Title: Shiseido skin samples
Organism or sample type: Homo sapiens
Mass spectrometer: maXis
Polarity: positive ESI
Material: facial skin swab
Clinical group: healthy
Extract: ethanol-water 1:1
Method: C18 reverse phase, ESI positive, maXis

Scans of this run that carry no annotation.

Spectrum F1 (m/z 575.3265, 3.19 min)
70-100%:
103.0401,103.0758
30-70%:
147.0965,191.0931
10-30%:
148.1101,163.0998,207.1241,207.1556,235.1603,249.0430,254.1653,296.8307,341.1902,361.8777,365.8072,385.2725,427.8335,459.3445,469.3427,529.3206,564.1323,570.2935

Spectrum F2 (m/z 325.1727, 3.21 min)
70-100%:
325.1726
0-10%:
103.0750,113.0766,119.0276,133.1018,147.0988,181.0524,185.0712,193.0667,207.0538,212.0038,219.0892,277.1024,283.1521,285.0623,287.9207,295.9094,301.1553,308.9105,314.8875,323.1717,323.6642

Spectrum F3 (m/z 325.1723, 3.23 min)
70-100%:
325.1730
10-30%:
95.0848,119.0723,195.0791,234.0743,277.1013,285.2896,290.8998,308.9031,322.6665,323.1662
0-10%:
181.0508,187.0303,223.0274,251.0779,292.0779,323.0988,323.6653

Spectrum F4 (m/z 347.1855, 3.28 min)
70-100%:
347.1848
0-10%:
89.0608,138.0626,147.0962,163.0298,205.0414,225.8799,233.0755,252.1209,260.1223,263.1332,297.1082,298.1271,314.6944,329.8913,331.2150,336.6993,344.6952,345.1839,345.6744

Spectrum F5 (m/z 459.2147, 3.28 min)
70-100%:
436.2129
30-70%:
436.7177
10-30%:
207.0515,233.0708,251.0814,277.0958,370.1715,414.2018,425.2287,428.2267,437.2147
0-10%:
189.0435,225.0642,262.1247,278.1058,371.1772,392.1903,392.6853,425.7310,426.2292,438.2066,438.8893

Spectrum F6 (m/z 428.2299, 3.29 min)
70-100%:
133.0859
30-70%:
89.0600,177.1123,428.2319
10-30%:
155.0998,199.1253,221.1377,283.1764
0-10%:
87.0438,107.0687,134.0873,164.1035,175.0968,178.1139,239.1477,243.1501,265.1641,327.2003,328.2021,393.1401,425.7247,426.2236

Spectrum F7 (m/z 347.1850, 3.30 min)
70-100%:
347.1838
30-70%:
133.0880,310.3310,329.8130,339.8081,345.1725
10-30%:
101.0611,197.0303,231.0279,234.0695,238.0896,276.9056,280.0679,286.1297,287.8715,298.1421,302.0829,310.1038,311.1346,327.2081,327.7043,333.8117

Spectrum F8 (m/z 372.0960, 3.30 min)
70-100%:
310.0955,328.1064
10-30%:
157.9933,217.0743,233.0681,238.0905,292.0854,301.1069,329.1111,354.0815,369.7048
0-10%:
220.0656,234.0458,235.1003,266.0960,267.1123,274.0675,289.0650,292.1638,292.9581,345.0948,356.8888

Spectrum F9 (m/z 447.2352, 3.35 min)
70-100%:
133.1209
30-70%:
89.0837,177.1591
10-30%:
87.0677,107.0975,199.1777,221.1976
0-10%:
131.1046,134.1238,146.1316,155.1387,175.1425,233.1326,239.2135,243.2125,265.2324,276.7235,277.1692,283.2508,327.2854,353.3049,439.3654

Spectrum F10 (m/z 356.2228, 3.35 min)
70-100%:
89.0817,103.1010,133.1203,147.1400,177.1608
30-70%:
80.0745,124.1181,146.1333,175.1396,191.1833,217.9561,221.1933,239.2023,253.9922,295.2670,306.9924,311.9358,320.9152,338.1859,339.9008
10-30%:
207.0730,312.9602

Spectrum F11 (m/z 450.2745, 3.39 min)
70-100%:
133.0861,177.1117
30-70%:
89.0607,199.1332
10-30%:
124.0839,155.0985,178.0943,221.1418,239.1559,245.1443,259.0980,309.9054,334.8624,335.1662,343.8419,378.8363,420.8407,432.8750,438.7968,447.0284,447.8484,448.2189

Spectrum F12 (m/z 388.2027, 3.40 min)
70-100%:
388.2064
10-30%:
133.0861
0-10%:
89.0586,103.0768,117.0915,147.1042,166.0904,189.0416,195.1108,196.0848,197.1080,209.1383,251.0788,255.1054,277.0924,284.1349,298.8427,351.8802,366.1949,370.8862,380.2136,380.7166

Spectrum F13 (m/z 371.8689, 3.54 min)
70-100%:
133.0834,177.1142
30-70%:
174.0723,218.0958,221.1415,233.0703,283.1765
10-30%:
89.0606,175.0531,181.0872,196.0837,199.0925,207.0516,221.0773,240.1082,262.1303,284.1318,300.8741,305.3677,321.1176,339.9601,346.2077

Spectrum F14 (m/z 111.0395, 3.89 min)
70-100%:
79.0173,88.0253
30-70%:
97.0265,99.0125
10-30%:
74.9752,91.0231,96.0060
0-10%:
94.0120,100.0330

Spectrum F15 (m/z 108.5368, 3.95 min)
70-100%:
88.0229,97.0291
30-70%:
77.9996,96.0087
10-30%:
89.9612

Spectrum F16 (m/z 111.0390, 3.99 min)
70-100%:
88.0214
30-70%:
74.9774,89.0192,97.0323

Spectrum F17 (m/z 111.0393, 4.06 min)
70-100%:
88.0228
30-70%:
97.0289
10-30%:
77.9984,79.0179
0-10%:
74.9716,100.1315,102.0346

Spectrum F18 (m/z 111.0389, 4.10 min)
70-100%:
79.0179,87.0035
30-70%:
97.0296
10-30%:
90.9634

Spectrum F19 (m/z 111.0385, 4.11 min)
70-100%:
79.0198,88.0236
30-70%:
89.0215,91.0310
10-30%:
74.9830,82.0216,90.9499,97.0252,99.0152,100.0358

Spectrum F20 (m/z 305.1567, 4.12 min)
70-100%:
305.1532
10-30%:
297.9028
0-10%:
89.0615,209.0280,250.1105,251.0652,252.8728,258.9339,269.0607,280.8539,285.1671,287.9341,294.9047

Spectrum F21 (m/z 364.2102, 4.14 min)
70-100%:
364.2123
10-30%:
167.0732,174.0690,203.0975,203.1203,210.1119,219.1086,335.1788,335.6849,338.9036
0-10%:
167.1061,177.8979,199.0608,209.0793,253.1590,268.1385,269.1398,306.0711,314.9238,325.1788,342.8836,353.8736

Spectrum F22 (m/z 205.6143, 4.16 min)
70-100%:
185.0956,194.1045
30-70%:
133.9785,134.9418,162.0029,172.0706,186.9659,188.9644,189.0440
10-30%:
123.1157,143.0751,179.0200,193.0413,203.1112

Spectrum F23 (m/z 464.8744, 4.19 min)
70-100%:
446.8575
30-70%:
263.8742,294.8284,350.8695,368.8834,392.8347,428.8549,429.8575,430.8567,447.8724,458.3573
10-30%:
133.0837,290.8912,315.8457,327.1971,330.1660,371.3781,374.8143,409.9963,410.8493,414.7470,448.8646

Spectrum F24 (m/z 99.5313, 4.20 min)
70-100%:
97.0283
30-70%:
79.0198
10-30%:
96.0068,97.0088
0-10%:
88.0216,97.9884

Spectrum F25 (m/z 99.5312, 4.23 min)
70-100%:
88.0222
30-70%:
79.0168,97.0297
10-30%:
87.0066

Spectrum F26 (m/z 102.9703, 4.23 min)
70-100%:
84.9587
30-70%:
97.0288
10-30%:
102.9731

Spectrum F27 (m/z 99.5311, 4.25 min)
70-100%:
88.0229
30-70%:
97.0277
10-30%:
79.0191
0-10%:
82.0152

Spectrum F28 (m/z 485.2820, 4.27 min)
70-100%:
485.2832
10-30%:
147.1029,177.1126,233.0646,240.1075,310.9096,428.8432,482.8111
0-10%:
103.0756,117.0895,253.9204,277.0962,283.1746,303.1117,321.1214,387.1887,392.8331,446.8611,464.8588,482.7834,482.8867,482.9901

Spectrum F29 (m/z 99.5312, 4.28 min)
70-100%:
88.0239
30-70%:
97.0301
10-30%:
79.0163,80.9952,87.0036,87.9352
0-10%:
97.8716

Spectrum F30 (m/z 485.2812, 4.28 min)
70-100%:
485.2819
10-30%:
177.1126,464.8757,482.7807
0-10%:
80.0539,103.0743,107.0707,117.0941,131.1033,133.1512,166.0873,246.1394,364.1504,374.8222,375.8134,410.8395,428.8451,446.8652,446.8963,481.2560,483.2640,483.3033

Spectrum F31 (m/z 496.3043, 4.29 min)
70-100%:
103.0750,133.0854
30-70%:
89.0608,147.1053,177.1136,191.1281,491.7627
10-30%:
117.0916,178.1086,202.1171,227.0984,233.0723,246.1492,247.9301,251.0884,294.2216,298.1967,303.8776,319.9162,431.8050,459.2552,496.3063

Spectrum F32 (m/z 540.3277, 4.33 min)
70-100%:
103.0760,147.1022,507.5009
30-70%:
117.0914,133.0846,538.2900,538.7853
10-30%:
103.0980,166.0856,178.1097,191.1274,207.0525,243.1224,246.1505,271.7448,277.0932,321.1204,419.2650,428.8542,483.2544,524.9680,532.0905

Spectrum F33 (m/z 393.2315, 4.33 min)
70-100%:
393.2268
10-30%:
364.2089
0-10%:
107.0905,109.0977,158.1196,189.1081,196.0750,202.1044,220.1136,228.1176,243.9491,259.1402,260.1105,267.0976,281.3492,326.1905,326.6799,344.8530,364.3639,385.1493,385.8521,391.1959

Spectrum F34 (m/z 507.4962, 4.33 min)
70-100%:
498.4873,507.5007
30-70%:
451.4973
10-30%:
95.0081,147.1010,163.1514,215.1069,235.1540,241.1589,262.1191,267.0043,315.1375,317.9451,348.3051,382.7637,403.1964,413.2376,447.2448,453.9496,503.8400,505.2719,505.3287

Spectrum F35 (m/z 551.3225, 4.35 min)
70-100%:
551.3209
10-30%:
103.0768,548.3118,548.8279
0-10%:
89.0601,117.0947,147.1021,151.0872,189.1092,199.1380,233.0635,287.1389,298.0885,310.6881,314.8441,320.9577,346.8324,388.0433,439.7615,491.0788,523.2806,524.3186

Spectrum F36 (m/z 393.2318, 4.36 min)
70-100%:
393.2340
10-30%:
364.2148
0-10%:
131.0720,146.0407,152.1158,153.0726,162.0848,193.1111,211.1118,224.1288,231.1214,241.0760,271.8696,280.1104,306.1691,308.8817,326.1824,326.6756,355.2037,364.7168,368.8917,391.2049

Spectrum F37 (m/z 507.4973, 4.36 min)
70-100%:
507.4969
30-70%:
103.0748,498.4930
10-30%:
117.0916,144.0791,206.0921,206.1369,265.8683,284.1262,321.9276,395.4866,451.5035,451.5450,451.9906,454.9431,474.1892,479.3331,480.4756,499.5150,505.0021,505.2606,505.3328

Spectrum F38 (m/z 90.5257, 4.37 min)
70-100%:
88.0261
10-30%:
79.0178

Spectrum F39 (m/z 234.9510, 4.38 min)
70-100%:
202.9489,216.9450
30-70%:
145.0202,164.9272,190.2378,194.0181,195.0903,209.0756,219.0532
10-30%:
188.0606,198.9273,207.0569

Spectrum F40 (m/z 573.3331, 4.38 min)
70-100%:
573.3368
10-30%:
103.0774,133.0839,570.8607
0-10%:
166.0871,177.1132,181.0416,202.1010,221.1351,251.0798,262.1302,291.1676,301.9048,303.8260,311.9184,315.8357,365.6870,391.2009,486.9062,517.7703,535.3114,552.1198

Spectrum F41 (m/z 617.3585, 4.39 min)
70-100%:
617.3594
10-30%:
614.8807
0-10%:
89.0608,117.0914,133.0861,147.0987,154.0497,199.0937,205.1468,259.1750,286.1468,296.8756,338.8349,341.2218,437.8515,457.0169,569.4332,575.8646,614.3448,614.9700,615.3618,615.3867

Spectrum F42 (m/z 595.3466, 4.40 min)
70-100%:
595.3452
10-30%:
103.0748,133.0843,177.1128,592.8612,593.3652
0-10%:
121.1004,147.1055,174.0749,197.1025,199.1847,269.0991,331.1841,433.2513,436.2548,445.2453,465.4376,479.2491,487.8091,567.1255,583.1269,592.3305

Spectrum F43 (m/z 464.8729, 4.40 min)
70-100%:
428.8546,446.8665,464.8717
30-70%:
103.0726,290.9826,332.8647,350.1763,392.8327,410.8471,447.8535,448.8951,463.2730
10-30%:
89.0578,104.0798,245.8735,263.1299,342.3915,350.8112,350.8588,435.8536,440.1292,449.7307

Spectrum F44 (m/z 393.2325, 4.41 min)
70-100%:
393.2320
10-30%:
202.1304,305.1923,337.6921,355.2123,373.8560
0-10%:
161.1166,210.1043,271.0327,297.1660,304.8995,316.9073,328.9131,347.1862,356.8767,357.8594,364.7126,366.1913,378.8878,379.1611,381.9514,391.6849

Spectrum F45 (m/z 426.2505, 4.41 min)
70-100%:
426.2492
10-30%:
87.0453,117.0946,152.0704,214.9103,265.8801,291.1640,298.9211,299.9203,305.2222,306.2057,387.1888,388.4323,397.3552,404.2288,423.7454,424.2291,424.2982,424.3247
0-10%:
103.0818,214.9626,404.7193

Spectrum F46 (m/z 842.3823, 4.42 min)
70-100%:
453.3355,471.3471
30-70%:
375.0542,454.3395,472.3503,669.3598
10-30%:
317.2104,473.3458,491.2832,493.3291,511.3359,666.3562,666.8479,754.3660
0-10%:
217.0329,349.0074,407.3268,409.0259,509.3017,667.3307,703.3237,721.3571

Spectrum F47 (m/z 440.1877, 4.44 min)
70-100%:
440.1876
10-30%:
186.9914,431.1818
0-10%:
103.0752,171.0993,216.9876,232.9937,275.0036,304.2304,305.0156,311.0305,316.8353,339.2465,349.0049,350.8836,357.2371,400.1700,409.0386,410.2251,412.2335,423.6948,431.6789

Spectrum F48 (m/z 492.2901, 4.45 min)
70-100%:
492.2885
10-30%:
103.0774,489.7904
0-10%:
104.0754,117.0903,140.0935,147.1013,161.1145,177.1131,177.1280,180.1088,239.1298,241.9378,249.1703,360.2047,384.0115,411.1572,437.2370,489.2437,489.2770,490.2784,490.7852

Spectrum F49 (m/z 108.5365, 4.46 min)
70-100%:
79.0188,89.9592,97.0307
30-70%:
90.9499

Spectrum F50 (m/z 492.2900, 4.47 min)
70-100%:
492.2911
10-30%:
103.0762
0-10%:
117.0922,129.0924,133.0864,143.0986,147.1067,177.1120,180.1005,184.1176,184.1371,189.0432,283.1660,320.9053,358.6980,381.1137,408.1864,446.1914,489.2827,489.7886,490.2811,490.7740

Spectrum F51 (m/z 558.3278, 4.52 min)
70-100%:
558.3304
0-10%:
103.0761,133.0883,147.1021,158.0550,161.1227,162.1196,167.1275,175.1378,178.1151,190.0847,191.0838,191.1260,202.1222,290.1629,317.1562,466.1414,555.2690,555.3142,555.8446,556.3176,556.3568

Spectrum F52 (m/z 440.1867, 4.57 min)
70-100%:
440.1902
30-70%:
431.1959
10-30%:
103.0748,169.1192,171.1353,226.8972,232.9950,235.1727,239.1720,260.1090,264.1708,295.0618,305.8676,310.0007,318.6948,322.8897,324.8841,327.1349,343.6794,367.0356,384.2018,409.0304

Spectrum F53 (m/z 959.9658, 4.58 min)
70-100%:
959.9709
0-10%:
136.9306,140.0697,279.0929,367.2796,421.0735,451.4948,515.6591,560.2206,660.2881,703.6730,707.3720,761.8187,775.7075,800.2795,807.3887,811.8416,842.6422,859.9562,885.7275,955.0499,957.5509

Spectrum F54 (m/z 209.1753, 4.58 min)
70-100%:
144.1011
30-70%:
130.0938,189.9746,190.1079
10-30%:
125.0812,146.1169,158.0917,163.9903,184.9587,188.1387,191.0202,200.9383

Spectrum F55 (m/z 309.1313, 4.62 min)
70-100%:
309.1347
30-70%:
239.9331,290.8965,292.9097
10-30%:
145.0486,161.0574,194.9148,233.8999,238.8923,242.9000,244.8562,261.9182,263.8904,269.9219,279.8603,300.9086,307.1427
0-10%:
189.0323,281.9794,287.9303,289.9586,307.1708

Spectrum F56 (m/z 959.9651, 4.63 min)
70-100%:
959.9688
10-30%:
219.1679,742.6655,769.3309
0-10%:
125.0878,180.0777,203.0683,433.4692,442.3846,479.5575,534.2844,573.2744,676.3867,688.6423,747.9060,773.9183,776.0082,776.5435,821.1493,878.4189,900.5775,913.0862

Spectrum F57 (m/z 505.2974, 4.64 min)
70-100%:
505.2985
0-10%:
89.0945,103.0756,117.0901,147.1006,165.1092,179.1295,272.8882,283.1327,299.9026,330.8861,331.0488,334.8466,395.4857,398.8592,399.8551,453.7885,474.2822,480.1326,493.1107,498.5022,499.4866

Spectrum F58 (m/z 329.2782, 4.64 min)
70-100%:
312.9273,329.2753
30-70%:
261.9019
10-30%:
179.9982,217.1207,236.9940,239.0248,241.8722,249.1291,258.0836,258.8990,259.9048,265.8949,266.2487,276.8888,279.8849,295.9178,297.0789,308.9041,308.9514,315.9874,327.1596

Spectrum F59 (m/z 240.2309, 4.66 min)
70-100%:
240.2318
10-30%:
194.9097,211.9516
0-10%:
89.0568,106.9448,123.0446,133.0860,151.0957,154.0790,171.0320,176.0692,176.9179,196.9166

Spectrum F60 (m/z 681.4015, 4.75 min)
70-100%:
681.4031
0-10%:
133.0847,147.1113,188.1321,275.1811,323.3831,370.8824,378.8563,391.1381,431.2488,458.8226,513.9443,523.3045,528.1078,534.7960,537.2848,537.8056,625.2971,636.7385,647.2585,657.7385,678.8925

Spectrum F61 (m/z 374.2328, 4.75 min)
70-100%:
374.2317
10-30%:
169.1031,209.0544,292.8869,331.8882,360.8787,372.6956
0-10%:
137.0086,229.0770,241.0322,245.0549,281.2684,316.8835,328.9934,330.8667,331.1791,336.8835,337.0758,338.8878,354.8837,356.9018,368.8564

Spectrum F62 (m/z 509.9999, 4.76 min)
70-100%:
133.0859,507.5013,507.9334
30-70%:
103.0729,147.0980,227.1689,451.4934,508.2600
10-30%:
107.0860,173.0770,173.1169,285.8777,302.1672,345.2009,348.8911,352.6962,416.8515,442.4703,464.3260,476.0837,487.2855,487.9576

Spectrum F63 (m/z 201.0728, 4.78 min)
70-100%:
201.0707
30-70%:
191.9412
10-30%:
135.1098,137.0057,176.0893,176.9646,177.0355,177.9768
0-10%:
183.9594,183.9819
